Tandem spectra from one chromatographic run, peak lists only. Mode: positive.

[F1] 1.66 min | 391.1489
* 391.149=1000
* 373.138=83
* 373.070=34
* 359.121=41
* 346.062=10
* 331.126=48
* 319.136=47
* 313.714=10
* 221.066=79
* 220.058=11
* 206.043=178
* 204.063=119
* 192.064=10
* 179.055=16
* 178.048=11
* 149.024=117
* 115.043=8

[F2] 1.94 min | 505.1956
* 343.128=74
* 307.081=47
* 287.109=190
* 241.062=50
* 213.067=110
* 181.053=426
* 163.039=1000
* 145.030=44
* 135.045=50
* 133.032=70

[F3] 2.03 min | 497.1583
* 497.164=94
* 451.149=1000
* 337.116=410
* 319.107=528
* 317.113=92
* 259.084=49
* 237.029=79
* 219.018=171
* 175.065=74

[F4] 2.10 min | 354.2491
* 309.877=56
* 147.138=112
* 129.128=1000
* 111.117=469

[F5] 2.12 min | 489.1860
* 489.185=1000
* 365.085=186
* 125.107=506

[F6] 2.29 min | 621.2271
* 557.146=490
* 543.129=77
* 525.117=185
* 459.163=634
* 437.102=47
* 416.020=41
* 415.116=60
* 413.103=159
* 399.087=80
* 395.132=828
* 395.089=119
* 393.116=88
* 383.088=68
* 381.116=623
* 338.984=41
* 337.087=45
* 249.074=260
* 235.161=41
* 233.078=65
* 232.254=41
* 232.071=1000
* 218.055=74
* 205.047=548
* 168.196=40
* 107.998=41

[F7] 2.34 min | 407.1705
* 407.171=1000
* 389.133=100
* 375.119=37
* 371.373=23
* 371.169=106
* 361.149=32
* 357.108=144
* 339.099=48
* 331.129=31
* 329.114=49
* 315.098=27
* 313.117=34
* 311.102=121
* 303.134=36
* 285.124=112
* 283.108=27
* 269.094=25
* 257.129=53
* 216.013=22
* 206.237=25
* 131.891=22
* 106.942=21
* 87.933=20

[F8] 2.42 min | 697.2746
* 337.140=141
* 319.129=1000
* 301.118=972
* 273.123=46
* 259.108=395

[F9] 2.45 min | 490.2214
* 458.192=54
* 357.145=78
* 204.066=1000
* 172.039=182
* 134.081=187

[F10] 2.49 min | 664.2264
* 646.035=59
* 343.130=359
* 325.119=1000
* 308.091=732
* 297.123=116
* 290.077=78
* 281.299=58
* 221.082=70
* 208.969=59
* 207.065=412
* 204.066=984
* 190.050=360
* 179.048=561
* 175.039=95
* 172.040=123
* 162.022=402
* 124.076=87
* 116.056=53
* 107.000=61
* 76.022=117

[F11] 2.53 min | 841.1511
* 795.136=226
* 675.103=71
* 522.225=122
* 471.060=58
* 453.049=85
* 411.042=112
* 399.039=212
* 393.029=306
* 387.039=1000
* 369.029=548
* 364.829=52
* 351.017=53
* 337.117=74
* 297.123=58
* 204.066=297
* 127.967=46

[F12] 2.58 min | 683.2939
* 644.339=68
* 608.828=72
* 605.265=72
* 572.242=69
* 566.737=66
* 508.207=1000
* 494.196=75
* 476.182=416
* 448.188=462
* 398.663=65
* 343.128=87
* 323.158=72
* 261.804=56
* 167.823=56
* 166.087=262
* 160.147=67
* 88.045=57

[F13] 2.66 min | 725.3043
* 508.208=42
* 357.145=105
* 333.145=85
* 325.119=148
* 323.103=50
* 319.129=104
* 315.134=66
* 301.119=134
* 283.108=45
* 259.108=42
* 212.092=828
* 204.066=1000
* 200.092=49
* 194.081=938
* 182.081=388
* 172.040=130
* 166.087=143
* 152.071=190

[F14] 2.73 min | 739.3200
* 373.140=108
* 333.145=174
* 226.108=1000
* 204.066=309
* 182.081=74

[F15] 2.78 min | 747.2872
* 747.285=567
* 715.264=245
* 683.232=67
* 527.167=49
* 518.156=62
* 474.163=50
* 424.719=42
* 393.107=148
* 391.148=61
* 361.080=1000
* 343.066=40
* 317.089=175
* 299.077=41
* 234.074=523
* 179.055=210

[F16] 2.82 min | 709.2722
* 552.227=67
* 536.203=76
* 504.173=75
* 495.162=65
* 371.123=99
* 357.145=87
* 357.108=66
* 339.098=656
* 325.117=61
* 323.103=49
* 318.121=46
* 311.103=116
* 293.091=44
* 204.066=1000
* 175.039=44
* 172.039=124
* 166.086=105
* 163.039=113
* 138.091=77

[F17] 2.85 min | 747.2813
* 747.285=615
* 715.258=211
* 590.183=886
* 558.164=74
* 553.509=49
* 526.131=51
* 454.180=46
* 393.105=84
* 361.080=1000
* 317.089=189
* 313.299=44
* 234.074=303
* 179.055=241

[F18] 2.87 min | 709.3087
* 552.234=1000
* 520.209=181
* 399.156=60
* 367.129=154
* 355.129=84
* 339.134=154
* 204.066=48
* 166.086=51

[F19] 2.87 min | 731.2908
* 731.290=751
* 699.266=124
* 574.216=680
* 543.199=79
* 542.190=1000
* 528.175=257
* 516.212=119
* 514.197=188
* 502.198=135
* 498.199=141
* 484.186=146
* 483.176=88
* 470.206=61
* 179.055=55

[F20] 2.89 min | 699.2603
* 699.266=281
* 667.237=75
* 631.233=57
* 511.171=93
* 357.144=115
* 343.129=122
* 325.120=65
* 301.119=153
* 204.066=682
* 179.055=143
* 172.040=65
* 166.086=70
* 163.039=1000
* 148.039=47
* 145.028=78

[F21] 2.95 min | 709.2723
* 552.234=148
* 520.208=486
* 488.182=73
* 367.129=238
* 357.145=111
* 355.129=103
* 339.134=169
* 325.118=156
* 318.121=97
* 300.110=72
* 204.066=1000
* 172.039=145
* 166.086=62

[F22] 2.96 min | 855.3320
* 680.498=52
* 565.791=47
* 535.151=55
* 504.176=196
* 371.162=53
* 339.134=227
* 321.125=58
* 305.112=508
* 302.833=41
* 287.103=448
* 250.108=1000
* 246.076=61
* 241.098=52
* 236.095=45
* 218.081=531
* 152.056=40
* 151.835=48
* 136.075=104

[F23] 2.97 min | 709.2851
* 552.234=292
* 520.208=1000
* 492.213=68
* 488.182=139
* 367.129=421
* 355.129=178
* 354.121=55
* 339.134=261
* 335.102=73
* 204.066=61
* 166.086=57

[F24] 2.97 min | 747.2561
* 715.239=143
* 623.188=47
* 608.197=170
* 590.183=1000
* 576.169=336
* 558.157=762
* 544.141=122
* 532.177=46
* 526.128=416
* 514.169=179
* 508.116=45
* 500.148=174
* 482.137=251
* 472.154=42
* 455.113=208
* 437.102=171
* 423.089=248
* 345.142=100

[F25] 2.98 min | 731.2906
* 731.291=297
* 699.264=303
* 574.216=430
* 542.190=1000
* 528.173=48
* 516.211=769
* 514.195=219
* 498.202=173
* 484.185=110
* 483.177=95
* 470.206=84
* 455.182=72
* 389.112=97
* 376.104=51
* 367.130=72
* 351.132=133
* 345.122=62
* 339.134=84
* 335.101=55
* 333.121=42
* 331.105=65
* 317.090=58
* 188.068=44
* 180.063=68

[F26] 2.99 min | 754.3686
* 627.245=95
* 552.234=568
* 520.208=1000
* 492.213=59
* 488.181=114
* 367.129=348
* 355.130=153
* 354.121=57
* 339.135=194
* 335.102=61
* 325.118=47
* 303.133=43
* 285.124=45
* 204.066=53
* 166.086=47

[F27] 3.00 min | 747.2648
* 747.272=438
* 715.255=438
* 683.232=306
* 655.245=50
* 608.190=169
* 590.184=1000
* 576.169=355
* 558.160=913
* 544.141=77
* 532.184=71
* 530.160=58
* 526.127=493
* 514.164=210
* 500.150=69
* 482.136=222
* 455.114=232
* 440.165=46
* 437.104=219
* 423.086=233
* 405.079=46
* 345.145=313
* 214.237=48
* 207.067=64
* 180.064=45
* 179.055=100
* 177.907=42

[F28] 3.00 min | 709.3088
* 627.245=104
* 552.234=315
* 520.208=1000
* 492.215=65
* 488.182=110
* 474.163=48
* 367.129=393
* 355.129=160
* 354.121=47
* 339.134=262
* 335.103=61
* 325.118=55
* 303.132=44
* 204.066=66
* 166.087=63
* 138.091=45

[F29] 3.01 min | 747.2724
* 747.282=487
* 715.261=1000
* 683.234=556
* 590.184=107
* 576.167=68
* 558.162=138
* 557.753=77
* 527.166=94
* 526.136=67
* 500.174=86
* 345.142=614
* 285.120=85
* 207.065=66
* 180.851=49
* 179.055=282
* 119.128=56

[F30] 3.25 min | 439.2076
* 335.124=290
* 318.122=277
* 317.114=271
* 316.106=85
* 305.114=153
* 304.078=160
* 300.110=167
* 299.102=377
* 292.082=94
* 290.103=84
* 289.118=103
* 287.104=485
* 287.077=59
* 281.093=176
* 276.087=118
* 273.087=44
* 272.115=147
* 271.108=1000
* 259.109=100
* 258.100=104
* 258.076=93
* 257.092=200
* 256.084=146
* 245.092=279
* 243.113=119
* 230.104=175
* 229.097=213
* 163.063=122
* 135.068=124
* 110.060=40

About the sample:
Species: Cucumis melo
Instrument: Q Exactive
Sample: treatment: Pseudomonas 1606 and 3610 together; material: leaf 4
Data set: bacterized plants
Keywords: Bacterized plants
